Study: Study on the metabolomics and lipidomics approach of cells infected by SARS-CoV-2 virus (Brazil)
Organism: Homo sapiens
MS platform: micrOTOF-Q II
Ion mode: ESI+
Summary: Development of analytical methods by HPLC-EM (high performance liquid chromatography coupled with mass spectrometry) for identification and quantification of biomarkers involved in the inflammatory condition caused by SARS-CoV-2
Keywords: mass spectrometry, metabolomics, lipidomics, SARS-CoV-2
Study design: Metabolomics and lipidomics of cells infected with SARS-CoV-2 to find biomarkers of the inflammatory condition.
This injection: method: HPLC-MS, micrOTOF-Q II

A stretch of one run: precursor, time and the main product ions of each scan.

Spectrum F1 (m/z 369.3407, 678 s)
mz,I %
105.067,100
119.082,52
109.098,46
299.262,41
287.281,39
95.080,34
259.245,26
135.119,23
137.127,23
111.050,21
147.114,19
271.249,19
313.306,18
323.991,17
107.088,16
238.995,16
124.070,14
367.388,14
145.105,14
265.233,14
121.094,14
97.123,13
306.164,13
354.108,12
151.141,12
285.003,12
263.235,12
305.301,12

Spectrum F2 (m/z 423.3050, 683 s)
mz,I %
423.305,100
421.162,19
365.274,5
133.078,4
149.038,4
361.291,4
353.299,3
363.158,3
350.294,3
269.158,3
297.152,3
306.247,3
365.199,3
380.328,3
420.962,3
408.269,3
420.734,2
333.349,2
380.016,1
132.010,1
368.263,1
363.389,1
364.797,1

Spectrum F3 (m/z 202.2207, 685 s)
mz,I %
142.160,100
100.109,87
143.159,18
128.145,9
202.221,5
98.089,5
101.110,4
53.915,4
146.144,3
99.961,2

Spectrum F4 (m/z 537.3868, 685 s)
mz,I %
537.393,100
535.373,2
327.228,2
521.402,2
347.284,2
363.196,1
534.389,1
284.326,1
463.101,1
389.973,1
304.252,1
119.078,1
299.304,1
103.056,1
485.423,1
534.567,1
329.195,1
370.195,1
518.291,1
457.411,1
461.324,1
535.190,1
125.073,1
487.383,1
288.988,1
502.374,1
409.316,1
447.370,1

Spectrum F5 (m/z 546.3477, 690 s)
mz,I %
546.345,100
487.281,61
104.104,38
488.278,15
103.035,15
531.256,8
305.135,6
485.257,5
409.322,5
414.312,5
543.380,3
298.344,3
543.624,3
348.006,2
133.089,2
371.167,2
488.037,2
544.395,2
427.262,2
489.290,2
528.310,2
324.167,2
385.188,2
105.108,2
492.289,2
469.409,2
481.162,2
337.291,2

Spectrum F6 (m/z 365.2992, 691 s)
mz,I %
302.025,100
346.028,71
303.026,52
363.245,52
324.000,50
276.099,39
111.076,37
145.980,36
350.434,33
142.045,33
302.276,32
346.998,31
347.171,29
280.001,27
98.062,26
153.118,26
303.227,25
112.102,24
295.270,24
298.223,24
299.223,24
323.260,24
281.997,21
278.212,20
258.022,19
123.934,18
357.354,13
344.282,12

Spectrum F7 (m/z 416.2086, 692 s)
mz,I %
295.222,100
365.303,63
103.035,62
277.214,50
279.141,15
353.180,15
323.167,14
105.062,13
273.207,11
296.207,8
278.223,8
383.308,8
92.054,7
139.110,7
113.087,7
400.183,7
297.140,6
104.081,6
299.248,6
317.176,6
97.060,6
259.205,6
366.168,5
383.436,5
347.300,5
307.204,5
261.219,5
294.267,5

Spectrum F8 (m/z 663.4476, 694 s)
mz,I %
607.393,100
663.444,82
327.084,80
383.146,60
551.336,48
553.333,36
439.206,25
608.416,25
495.255,24
660.436,22
328.057,19
529.339,17
411.148,17
631.274,17
308.284,16
384.153,16
452.946,16
332.005,16
440.190,16
347.924,15
605.276,15
365.361,15
546.357,15
632.303,15
661.279,15
263.075,14
428.133,14
525.199,14

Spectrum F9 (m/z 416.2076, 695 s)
mz,I %
365.295,100
295.223,95
103.037,82
277.217,62
353.180,16
414.400,16
279.222,15
401.312,13
364.298,12
113.103,11
104.042,10
147.060,10
93.066,10
97.057,10
365.440,10
299.282,10
141.128,9
313.266,9
107.088,9
125.093,9
300.015,9
121.089,9
399.183,9
161.104,9
341.165,9
95.076,8
383.268,8
296.231,8

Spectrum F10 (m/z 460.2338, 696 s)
mz,I %
103.037,100
443.245,28
397.196,25
364.007,24
165.095,17
299.249,16
387.329,16
458.470,16
425.306,15
109.123,15
444.213,14
287.091,13
398.236,12
292.276,11
365.303,11
425.469,11
306.258,10
346.143,10
323.182,10
297.158,10
381.238,10
125.029,9
397.345,9
395.208,9
279.147,9
357.220,9
315.183,8
394.290,8

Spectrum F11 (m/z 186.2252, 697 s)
mz,I %
130.160,100
97.060,11
131.161,6
136.169,4

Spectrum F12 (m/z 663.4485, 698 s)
mz,I %
663.457,100
607.383,96
383.156,70
427.324,25
439.199,25
552.328,22
551.322,22
419.267,18
320.279,17
547.383,16
661.621,15
393.259,15
626.410,13
660.651,13
458.318,13
471.322,13
481.310,12
532.936,12
104.097,12
449.297,12
298.161,11
313.257,11
354.135,11
308.309,10
605.282,10
603.770,10
458.016,9
495.220,9

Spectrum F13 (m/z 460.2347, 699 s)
mz,I %
103.034,100
323.170,62
279.155,60
296.208,56
351.956,39
104.037,36
294.208,35
397.287,35
91.047,33
442.377,33
415.895,32
347.083,29
324.292,27
311.180,26
354.266,26
403.197,26
297.141,25
306.307,24
460.232,24
313.312,22
367.329,21
191.092,19
268.154,18
443.216,17
413.221,16
426.903,12
373.150,11
387.233,11

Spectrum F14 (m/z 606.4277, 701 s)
mz,I %
309.274,100
586.397,80
319.213,72
95.081,51
536.262,47
550.232,47
321.218,44
379.279,44
99.039,43
452.376,43
263.242,42
547.358,42
416.036,41
156.970,40
322.007,39
430.919,39
453.296,39
604.394,38
468.306,38
339.312,37
389.016,37
533.829,36
523.455,35
119.102,34
314.141,34
412.295,34
523.159,34
115.069,33

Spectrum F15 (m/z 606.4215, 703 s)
mz,I %
309.282,100
291.217,44
319.212,41
453.302,38
298.174,31
417.236,30
547.341,26
117.088,24
569.371,24
396.281,22
327.063,22
331.257,21
409.306,21
559.388,20
357.056,19
391.948,19
542.453,19
507.231,18
378.265,18
410.351,17
509.225,17
284.999,17
415.249,17
104.117,17
339.298,17
494.453,17
437.317,16
275.182,16

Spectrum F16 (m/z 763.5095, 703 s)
mz,I %
101.069,100
761.855,14
102.071,14
102.122,9
760.862,9
546.349,6
508.574,5
103.135,4
663.422,4
745.573,4
284.700,4
291.991,3
548.303,3
237.749,3
437.244,3
577.516,3
678.453,3
260.216,3
301.061,3
429.081,3
435.261,3
422.149,3
333.206,3
487.297,3
439.207,3
495.226,3
309.294,2
339.124,2

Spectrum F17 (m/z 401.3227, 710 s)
mz,I %
277.210,100
365.317,29
295.223,27
105.066,18
107.081,17
125.056,17
384.223,17
324.086,16
296.275,14
124.075,14
142.159,14
133.098,13
202.221,13
329.334,13
394.203,11
276.188,11
399.337,11
346.004,10
113.099,9
299.248,9
278.199,8
390.742,7
129.005,6
276.941,6
299.139,5
85.969,5
384.850,4
294.875,3

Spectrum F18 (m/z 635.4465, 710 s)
mz,I %
470.338,100
284.713,88
337.224,81
493.334,76
97.061,74
633.480,68
468.331,58
591.380,53
115.080,49
291.284,48
436.287,47
569.407,47
342.278,44
395.255,43
510.364,43
279.193,42
319.202,41
400.777,41
277.236,40
378.262,40
412.291,39
533.325,39
551.389,39
275.202,38
359.193,36
560.317,36
633.154,34
309.233,33

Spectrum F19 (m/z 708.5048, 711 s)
mz,I %
663.445,100
439.200,67
495.264,61
664.453,54
708.500,40
383.140,23
496.269,18
440.209,16
665.442,13
327.075,12
384.139,12
608.393,10
607.374,7
551.339,6
552.340,5
706.539,4
666.473,4
473.329,4
705.477,3
105.105,3
663.714,3
328.071,3
104.115,3
276.705,3
424.257,3
630.318,3
409.719,3
563.367,3

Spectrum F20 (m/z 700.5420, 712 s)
mz,I %
683.527,100
503.302,25
371.097,21
459.291,18
115.071,17
546.355,17
353.201,17
663.457,16
372.263,15
371.750,14
133.079,13
357.343,12
435.301,12
642.428,11
487.844,10
310.299,10
313.304,10
357.748,10
603.791,10
684.542,10
563.397,10
351.858,10
293.711,9
358.332,9
683.359,9
685.504,9
355.071,9
327.189,9

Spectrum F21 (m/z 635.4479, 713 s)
mz,I %
526.353,100
586.406,99
412.290,94
619.311,89
349.254,78
319.206,77
377.258,61
633.459,56
291.214,51
343.236,51
314.262,50
468.316,50
258.161,48
584.403,48
97.059,47
399.224,47
453.321,47
517.210,47
320.219,44
547.393,44
115.073,43
273.190,43
452.298,43
573.387,42
284.699,41
409.335,40
415.219,40
280.180,39

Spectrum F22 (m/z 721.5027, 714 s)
mz,I %
721.505,100
663.441,95
685.435,71
495.250,62
586.407,35
664.454,26
432.264,23
439.214,20
703.431,20
588.414,19
287.173,19
115.068,18
417.206,18
488.326,18
435.375,18
527.351,18
493.370,17
707.556,17
159.130,17
501.224,17
589.396,17
656.417,17
660.222,17
277.090,16
650.446,16
466.353,15
674.508,15
496.365,14

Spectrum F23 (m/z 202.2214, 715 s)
mz,I %
142.157,100
100.109,48
143.157,11
101.110,8
129.140,6
146.157,4
102.084,3

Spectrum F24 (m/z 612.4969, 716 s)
mz,I %
595.476,100
612.504,86
415.257,71
371.221,38
610.170,35
356.067,34
596.469,33
313.306,28
355.073,27
597.470,26
419.994,15
357.329,15
133.085,14
299.130,14
280.235,12
465.350,11
609.373,11
416.237,10
575.448,10
299.050,10
354.965,10
357.080,10
311.114,9
559.498,9
550.472,9
149.043,8
284.154,8
479.247,8

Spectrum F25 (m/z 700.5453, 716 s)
mz,I %
700.553,100
683.536,25
684.526,23
371.099,16
503.300,13
266.985,8
291.227,7
446.114,7
313.297,7
357.336,7
685.537,6
395.260,6
459.289,6
99.113,5
285.207,5
353.208,5
528.368,5
472.294,5
511.348,5
316.205,5
470.337,5
379.259,5
380.797,5
344.247,5
425.325,5
490.074,5
493.335,4
281.048,4

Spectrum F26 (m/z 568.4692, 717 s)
mz,I %
371.227,100
551.448,96
568.473,47
327.203,44
357.336,32
313.298,26
372.235,22
463.394,19
552.442,19
508.433,18
133.082,18
202.885,13
553.402,12
360.199,10
115.070,10
331.284,10
284.173,9
552.568,9
309.194,9
409.338,9
293.179,8
565.629,8
127.081,8
498.287,8
501.350,8
461.326,8
513.393,7
298.329,7

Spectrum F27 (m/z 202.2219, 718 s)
mz,I %
142.160,100
100.108,58
143.168,12
101.110,4
146.163,3
147.152,3

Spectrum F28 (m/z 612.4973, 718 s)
mz,I %
415.251,100
595.475,77
612.506,53
582.247,35
357.335,31
355.067,30
596.491,30
371.227,21
299.162,19
416.258,18
356.073,14
133.085,13
610.316,13
583.270,13
299.052,12
373.074,12
266.996,12
285.006,12
309.185,11
372.252,11
314.321,11
298.125,11
301.106,10
317.131,9
279.231,9
315.142,9
489.024,9
435.184,8

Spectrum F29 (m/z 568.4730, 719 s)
mz,I %
551.453,100
371.238,62
327.198,46
552.446,43
313.298,24
357.321,20
89.053,18
283.171,16
566.635,15
552.296,12
95.084,11
101.069,11
425.312,11
566.369,10
319.191,10
463.399,9
310.172,9
315.304,9
377.333,9
398.072,9
335.173,9
111.074,9
335.241,9
97.094,8
267.146,8
260.215,8
365.293,8
553.441,7

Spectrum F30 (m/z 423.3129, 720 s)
mz,I %
423.319,100
421.166,11
365.222,3
407.327,3
215.102,2
270.114,2
347.198,2
407.432,2
370.310,2
301.150,2
376.142,2
380.325,2
269.113,2
395.957,2
329.384,1
406.314,1
363.159,1
421.345,1
251.960,1
329.199,1
338.907,1
383.213,1
386.878,1
336.183,1
421.808,1
266.318,1
362.215,1
389.997,1

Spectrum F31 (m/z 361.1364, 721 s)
mz,I %
297.123,100
343.125,57
315.129,56
361.132,54
255.105,31
287.129,22
269.124,14
267.080,13
302.128,13
298.135,11
110.059,9
304.147,9
289.131,8
184.115,7
284.114,7
107.043,7
348.313,7
285.089,7
359.098,6
328.106,6
160.838,6
342.289,6
344.204,6
315.240,5
316.125,5
270.117,5
345.147,5
313.001,4

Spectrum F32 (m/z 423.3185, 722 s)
mz,I %
423.317,100
421.181,4
110.100,3
363.143,3
149.018,3
302.266,2
367.436,2
364.344,2
146.163,2
151.097,2
369.144,2
405.303,2
297.229,2
325.073,2
259.242,2
313.231,2
271.245,2
380.381,2
321.132,2
351.335,1
363.423,1
337.088,1
157.909,1
365.173,1
395.095,1
421.412,1
320.768,1

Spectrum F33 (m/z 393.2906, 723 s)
mz,I %
393.294,100
149.024,39
121.024,19
150.031,6
111.043,5
281.164,2
116.063,2
93.025,2
122.052,1
86.116,1
117.067,1
214.985,1
135.134,1
274.118,1
378.062,1
133.084,1
379.312,1
110.050,1
362.064,1
239.824,1
347.105,1
347.348,1
275.086,1

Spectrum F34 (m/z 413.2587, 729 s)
mz,I %
413.264,100
301.144,37
351.033,7
395.338,6
379.013,5
301.890,5
300.969,4

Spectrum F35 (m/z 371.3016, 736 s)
mz,I %
101.058,100
111.050,80
147.060,69
129.062,54
264.235,27
369.430,24
355.152,19
129.942,8
111.144,5

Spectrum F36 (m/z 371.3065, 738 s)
mz,I %
101.055,100
111.046,50
129.053,48
340.051,30
147.061,30
130.063,27
120.089,25
102.056,23
269.166,22
341.204,20
146.001,8
132.006,4

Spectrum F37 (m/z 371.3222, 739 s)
mz,I %
111.043,100
129.041,78
114.085,55
105.070,39
102.056,34
111.946,15
101.048,12
246.182,12

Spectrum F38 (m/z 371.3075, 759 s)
mz,I %
111.040,100
101.055,82
129.058,48
102.057,30
329.171,17
103.135,7
278.898,6

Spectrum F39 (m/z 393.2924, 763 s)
mz,I %
393.296,100
149.020,11
121.035,6
281.166,6
376.211,2
280.172,2
113.875,2
150.020,1
303.268,1
281.692,1
391.276,1
382.443,1
153.916,1
391.160,1

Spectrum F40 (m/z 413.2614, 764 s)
mz,I %
413.262,100
301.147,18
409.741,3
342.171,2
302.205,2
410.325,1
180.958,1
300.793,1
410.860,1
269.941,1
411.328,1
411.129,1

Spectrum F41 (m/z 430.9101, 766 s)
mz,I %
158.960,100
429.155,26
294.967,25
276.065,21
295.986,17
311.146,17
158.128,7
158.835,6
430.906,6
276.216,4
159.065,3
159.844,3

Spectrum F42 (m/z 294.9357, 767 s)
mz,I %
158.959,100
162.812,30
132.262,26
158.780,23
245.445,7

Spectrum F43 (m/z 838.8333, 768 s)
mz,I %
430.907,100
431.918,23
432.920,11
566.893,8
158.964,7
567.905,7
362.933,4
771.623,4
567.119,3
363.912,2
365.093,2
431.329,2
364.095,2
433.254,2

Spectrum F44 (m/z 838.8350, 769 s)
mz,I %
430.910,100
431.920,20
294.936,16
566.882,7
158.963,7
432.918,6
432.063,4
296.020,4
567.863,3
176.964,3
363.937,3
450.921,3
295.047,3
577.909,3
310.305,2
313.304,2
362.923,2
431.359,2
703.835,2
433.883,2
296.931,2

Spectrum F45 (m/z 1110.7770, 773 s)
mz,I %
430.912,100
838.837,47
566.889,34
702.862,25
158.963,10
294.937,8
839.847,8
974.809,7
431.921,7
703.859,5
567.880,4
362.922,3
840.858,3

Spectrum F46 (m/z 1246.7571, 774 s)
mz,I %
430.912,100
974.808,58
702.864,32
838.829,27
975.822,13
158.967,12
294.942,8
431.918,7
1110.793,7
566.883,5
703.867,4
839.851,3

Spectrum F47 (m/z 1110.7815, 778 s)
mz,I %
430.913,100
838.840,43
566.890,32
702.864,20
158.963,9
431.922,7
839.836,7
974.819,5
294.935,4
567.894,4
703.855,3
703.044,2

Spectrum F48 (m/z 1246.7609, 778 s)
mz,I %
430.913,100
974.816,41
702.862,31
838.844,24
975.813,7
158.968,6
431.917,6
566.881,6
1110.774,5
839.830,4
703.863,3
294.934,3
1246.758,3
362.929,3
430.705,2

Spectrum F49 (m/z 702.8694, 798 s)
mz,I %
430.914,100
158.963,16
431.917,12
294.935,11

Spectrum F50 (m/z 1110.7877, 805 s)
mz,I %
430.911,100
838.836,50
566.889,34
702.863,25
158.963,10
431.917,7
294.941,5
974.833,4
839.833,3
567.896,3
703.870,2

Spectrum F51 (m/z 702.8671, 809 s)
mz,I %
430.913,100
294.939,12
431.915,11
158.965,9
432.920,3
